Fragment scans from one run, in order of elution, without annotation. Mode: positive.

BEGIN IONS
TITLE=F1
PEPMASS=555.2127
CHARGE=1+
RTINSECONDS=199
295.116 3
299.068 8
317.081 100
335.091 45
340.096 2
345.076 81
363.087 21
END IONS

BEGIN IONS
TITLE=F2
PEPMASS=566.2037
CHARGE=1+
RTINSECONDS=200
138.092 4
139.136 4
141.995 3
154.074 7
167.130 5
210.008 8
226.003 11
228.019 7
244.014 3
252.990 5
253.998 100
264.055 3
271.000 4
272.008 14
281.022 5
282.066 13
296.045 5
310.060 20
311.069 8
328.071 10
329.079 11
356.066 81
374.078 6
436.138 3
474.191 9
492.202 5
510.213 10
538.209 17
END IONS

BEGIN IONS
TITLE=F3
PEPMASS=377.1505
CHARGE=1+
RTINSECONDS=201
84.960 28
102.970 2
216.088 12
267.101 5
285.112 18
295.096 12
303.122 8
313.107 100
331.117 27
336.123 4
345.131 3
END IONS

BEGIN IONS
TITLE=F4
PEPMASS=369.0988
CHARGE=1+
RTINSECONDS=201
90.977 6
154.074 2
158.964 2
210.008 11
226.003 9
228.019 7
252.990 2
253.998 100
272.009 11
282.066 2
310.061 3
328.072 10
346.082 6
END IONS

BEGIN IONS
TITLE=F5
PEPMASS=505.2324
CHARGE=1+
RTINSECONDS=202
84.960 32
86.894 3
87.110 3
89.060 4
90.977 7
102.971 4
133.086 5
224.908 3
263.139 8
267.103 6
285.112 25
294.889 4
295.098 14
303.123 9
313.107 100
331.117 28
361.413 4
END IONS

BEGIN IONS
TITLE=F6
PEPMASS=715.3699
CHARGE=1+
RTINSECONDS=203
84.960 11
267.100 2
285.113 11
295.096 9
303.123 5
313.107 100
331.117 28
336.124 4
505.234 19
523.244 2
END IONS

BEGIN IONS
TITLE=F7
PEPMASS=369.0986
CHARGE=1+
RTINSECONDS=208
90.977 6
154.074 2
158.964 3
210.008 13
226.003 11
228.019 5
253.998 100
272.009 10
282.066 2
328.071 8
346.082 4
END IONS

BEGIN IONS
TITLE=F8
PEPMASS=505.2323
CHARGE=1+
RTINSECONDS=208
84.960 26
90.977 2
102.970 3
104.009 2
158.964 2
211.143 2
226.952 3
236.029 7
263.138 9
267.102 3
285.112 24
295.067 23
295.097 7
303.122 12
313.107 100
331.117 24
336.122 4
END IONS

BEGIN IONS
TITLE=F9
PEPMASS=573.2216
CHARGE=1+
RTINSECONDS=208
90.977 2
152.947 11
170.957 17
233.126 100
251.136 4
317.078 4
335.088 8
363.083 21
END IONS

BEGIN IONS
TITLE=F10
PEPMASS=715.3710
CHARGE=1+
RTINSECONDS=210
84.960 14
267.101 3
285.112 14
295.096 11
303.122 7
313.107 100
331.117 26
336.124 3
477.237 2
505.234 15
END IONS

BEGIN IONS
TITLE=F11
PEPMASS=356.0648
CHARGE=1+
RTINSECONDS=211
112.087 3
124.076 4
141.995 3
153.066 4
154.073 13
156.982 4
163.878 3
210.009 12
226.003 20
228.018 12
238.039 3
240.991 3
242.034 5
244.015 5
253.998 100
255.977 5
267.005 5
271.038 6
272.008 9
278.036 4
282.066 8
285.053 4
296.044 9
301.083 3
310.062 4
315.107 5
328.072 3
356.067 12
END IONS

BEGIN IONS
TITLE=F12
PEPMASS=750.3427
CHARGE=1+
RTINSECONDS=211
77.064 4
124.076 8
154.074 16
227.999 4
246.009 3
253.999 18
259.017 5
267.007 3
282.066 7
284.061 3
302.072 5
303.080 10
308.224 4
308.253 5
308.282 5
330.066 12
348.078 27
354.128 5
396.124 11
413.031 6
431.137 7
449.146 12
451.145 5
474.190 5
510.215 4
512.209 100
538.203 4
540.203 6
END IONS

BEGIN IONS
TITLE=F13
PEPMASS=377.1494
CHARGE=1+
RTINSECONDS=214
84.960 26
90.977 4
132.987 3
208.912 4
267.103 4
278.917 2
285.112 21
295.096 11
303.122 8
313.107 100
331.118 28
336.122 4
END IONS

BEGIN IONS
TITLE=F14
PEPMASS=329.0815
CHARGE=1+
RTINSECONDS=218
98.985 100
115.087 3
167.081 4
174.992 13
176.989 6
261.074 10
264.873 2
267.135 2
283.128 5
284.162 2
297.217 2
301.086 19
301.138 4
308.237 2
312.134 2
319.097 4
329.082 3
END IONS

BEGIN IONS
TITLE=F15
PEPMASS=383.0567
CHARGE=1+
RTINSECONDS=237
130.065 100
171.068 3
210.009 7
226.004 9
228.019 6
253.998 40
272.009 14
285.988 3
295.025 3
355.073 12
383.057 4
END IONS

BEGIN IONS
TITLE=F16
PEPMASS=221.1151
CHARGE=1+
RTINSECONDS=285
87.044 2
90.977 31
93.070 3
105.070 2
109.028 2
111.044 4
119.085 4
121.065 100
123.080 2
138.091 18
161.095 3
163.038 4
175.111 2
177.125 7
177.968 3
179.106 2
180.102 37
203.106 2
221.114 82
END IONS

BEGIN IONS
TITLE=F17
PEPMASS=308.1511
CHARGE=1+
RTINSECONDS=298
84.045 4
105.034 100
129.070 5
146.063 6
147.067 5
160.076 17
161.082 8
178.086 39
188.071 16
206.081 23
224.092 4
290.139 16
308.154 10
END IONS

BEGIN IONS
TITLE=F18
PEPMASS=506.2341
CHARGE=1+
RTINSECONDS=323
90.948 7
157.966 6
163.149 6
164.093 10
235.040 6
241.016 11
249.145 7
269.047 10
280.075 10
281.083 100
297.078 34
299.094 76
434.212 9
506.231 59
END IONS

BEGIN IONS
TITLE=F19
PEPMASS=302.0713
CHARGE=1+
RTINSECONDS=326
204.993 2
223.005 40
238.028 7
241.016 15
246.021 100
252.008 6
256.039 13
261.045 97
264.032 5
267.194 2
279.055 48
287.047 3
302.071 8
END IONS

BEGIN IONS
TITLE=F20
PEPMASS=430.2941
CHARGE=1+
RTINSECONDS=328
76.040 3
81.070 1
95.086 1
107.086 1
111.044 2
112.051 5
119.086 1
158.081 2
159.117 2
161.133 1
171.117 1
197.132 1
199.148 3
209.132 3
211.148 1
213.164 3
225.164 1
227.143 3
227.180 1
229.159 1
231.174 1
241.196 1
295.207 1
295.242 1
319.242 7
337.253 10
412.284 11
430.292 100
END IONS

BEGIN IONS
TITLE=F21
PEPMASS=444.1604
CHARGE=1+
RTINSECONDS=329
79.055 1
83.050 1
91.055 1
95.049 1
95.086 1
105.070 2
107.049 2
107.086 2
119.086 1
133.065 3
147.081 1
223.005 3
235.078 5
241.016 1
279.067 1
297.078 2
388.096 1
401.141 14
416.164 5
429.136 41
444.159 100
END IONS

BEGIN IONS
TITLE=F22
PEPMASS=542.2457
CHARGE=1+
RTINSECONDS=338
279.068 20
366.126 7
368.144 11
380.144 4
384.137 5
386.192 16
388.131 5
394.159 7
396.176 6
398.153 5
402.148 20
410.153 6
414.183 5
424.170 26
428.163 5
432.195 20
438.148 9
440.166 11
442.181 64
445.169 17
450.206 10
456.156 5
458.173 4
460.191 100
478.207 7
492.178 4
496.214 23
519.226 6
END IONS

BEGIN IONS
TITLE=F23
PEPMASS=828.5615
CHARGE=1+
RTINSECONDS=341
209.133 4
243.138 6
245.154 3
271.169 3
281.190 2
307.242 3
315.211 2
323.236 4
333.221 11
335.237 7
351.232 32
353.248 22
369.242 100
370.246 4
371.258 10
387.253 43
388.257 2
389.268 13
405.264 18
407.280 10
422.290 75
423.292 4
424.304 3
END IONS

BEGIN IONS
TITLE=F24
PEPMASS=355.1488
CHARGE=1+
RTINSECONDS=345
91.055 4
107.994 3
153.048 9
160.079 96
194.063 100
203.180 4
270.148 4
271.094 11
308.899 4
355.153 10
END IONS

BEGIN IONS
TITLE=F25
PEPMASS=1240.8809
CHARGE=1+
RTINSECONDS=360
213.164 3
245.153 4
319.241 4
335.237 6
337.252 7
353.247 19
354.250 5
355.263 100
356.265 2
371.258 62
372.261 17
373.273 62
389.267 3
391.283 4
424.306 45
425.309 13
426.320 26
817.582 3
END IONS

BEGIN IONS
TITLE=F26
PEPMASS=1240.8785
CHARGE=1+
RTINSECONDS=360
213.163 3
245.153 3
319.242 4
335.237 6
337.253 6
353.247 21
354.250 5
355.263 100
371.258 61
372.261 16
373.273 59
389.269 3
391.283 4
424.306 43
425.309 12
426.320 26
817.583 4
END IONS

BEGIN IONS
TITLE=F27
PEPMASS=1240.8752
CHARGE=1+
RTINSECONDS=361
213.164 2
245.153 4
319.241 4
335.237 6
337.252 6
353.247 18
354.251 5
355.263 100
356.263 2
371.258 58
372.262 15
373.273 61
389.269 3
391.282 4
424.306 48
425.309 13
426.320 27
817.585 4
END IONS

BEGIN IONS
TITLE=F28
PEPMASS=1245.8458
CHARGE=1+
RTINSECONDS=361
355.264 9
356.266 10
357.269 3
373.272 5
374.278 6
375.281 3
426.320 2
427.324 2
429.261 100
430.265 23
431.276 83
839.562 2
END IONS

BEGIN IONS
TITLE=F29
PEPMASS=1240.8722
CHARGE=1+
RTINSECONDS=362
213.164 3
245.153 4
319.243 3
335.238 5
337.253 6
353.247 20
354.252 4
355.263 100
356.265 2
371.258 59
372.261 19
373.273 63
389.269 5
391.282 4
424.306 48
425.309 13
426.320 27
817.585 4
END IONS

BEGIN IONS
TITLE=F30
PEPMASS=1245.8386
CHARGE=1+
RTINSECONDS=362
122.932 3
334.004 3
355.263 6
356.267 6
362.428 3
374.277 5
429.261 100
430.265 22
431.276 69
449.280 3
516.054 4
686.927 4
727.722 3
END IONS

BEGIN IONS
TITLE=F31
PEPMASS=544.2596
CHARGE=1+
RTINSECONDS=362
362.171 3
368.182 2
378.167 4
382.160 6
383.166 4
390.165 10
393.153 3
396.177 4
404.146 3
406.156 7
408.175 34
409.147 3
410.156 2
411.164 4
422.153 3
424.169 15
426.185 100
440.164 9
443.185 2
444.195 35
462.205 37
476.187 4
480.220 4
485.224 6
497.217 4
498.217 9
503.236 5
527.335 12
END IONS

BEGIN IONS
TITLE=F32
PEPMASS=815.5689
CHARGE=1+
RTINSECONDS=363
145.101 2
159.116 2
199.148 4
213.164 5
227.143 4
227.179 3
241.195 3
245.153 5
259.170 2
319.242 4
335.239 7
337.252 5
353.247 18
355.263 100
371.258 50
372.262 5
373.273 40
END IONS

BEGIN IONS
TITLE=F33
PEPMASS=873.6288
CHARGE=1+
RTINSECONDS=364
76.040 4
77.039 3
158.081 6
159.117 3
175.148 4
185.131 3
195.895 2
201.163 4
215.179 3
308.076 3
308.110 3
308.140 4
308.167 4
321.258 8
335.237 6
339.269 12
353.246 25
371.258 66
412.285 5
414.300 100
424.305 34
430.296 5
432.311 53
448.308 3
450.322 25
617.947 2
665.384 3
682.955 2
END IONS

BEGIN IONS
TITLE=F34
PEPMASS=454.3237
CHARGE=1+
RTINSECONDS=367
81.070 3
93.070 2
95.086 4
105.070 2
107.086 4
109.101 3
119.086 3
133.101 3
136.062 63
145.101 3
147.117 3
157.101 2
159.117 4
161.133 3
199.149 4
203.180 4
213.164 9
215.180 3
227.143 3
227.179 3
241.195 3
245.153 3
252.110 3
273.185 2
319.243 5
337.251 7
355.263 100
373.273 32
END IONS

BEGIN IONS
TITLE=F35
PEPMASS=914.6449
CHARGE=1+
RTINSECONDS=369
76.039 7
135.117 3
147.117 2
158.081 6
161.133 3
175.148 2
201.163 2
213.164 4
215.180 5
227.179 3
229.159 3
241.196 3
319.242 8
321.257 8
337.253 30
338.255 3
339.268 15
355.263 20
412.285 43
413.287 4
414.300 92
430.295 100
431.298 12
432.309 29
448.306 56
449.309 7
450.320 26
465.333 2
END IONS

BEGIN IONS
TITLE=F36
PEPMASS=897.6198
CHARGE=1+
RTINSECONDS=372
76.040 7
91.926 3
158.081 5
161.133 4
211.148 4
215.180 6
229.159 5
319.242 4
321.258 7
337.254 6
339.268 19
355.261 4
370.241 4
412.287 5
414.300 100
430.296 25
431.296 5
432.309 22
450.323 9
639.892 4
866.064 4
END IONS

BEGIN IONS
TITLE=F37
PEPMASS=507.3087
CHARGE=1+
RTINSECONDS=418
105.034 34
136.039 14
154.050 2
160.076 14
164.093 3
178.086 16
191.081 3
206.081 100
237.087 26
371.255 3
END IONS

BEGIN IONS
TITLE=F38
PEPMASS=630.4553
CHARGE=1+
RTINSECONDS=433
95.085 2
107.085 3
163.148 12
191.143 2
209.152 4
211.149 3
229.159 2
317.226 3
335.237 14
353.247 36
354.250 2
371.258 100
372.262 6
389.267 2
613.427 3
630.456 9
END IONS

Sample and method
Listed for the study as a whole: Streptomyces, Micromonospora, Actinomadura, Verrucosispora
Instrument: Q Exactive
Medium: medium A1
Material: bacterial culture crude extract
Method: Q Exactive, C18, positive mode
Extract: ethyl acetate
Time: 7 days
Strain: PTE-049
Study: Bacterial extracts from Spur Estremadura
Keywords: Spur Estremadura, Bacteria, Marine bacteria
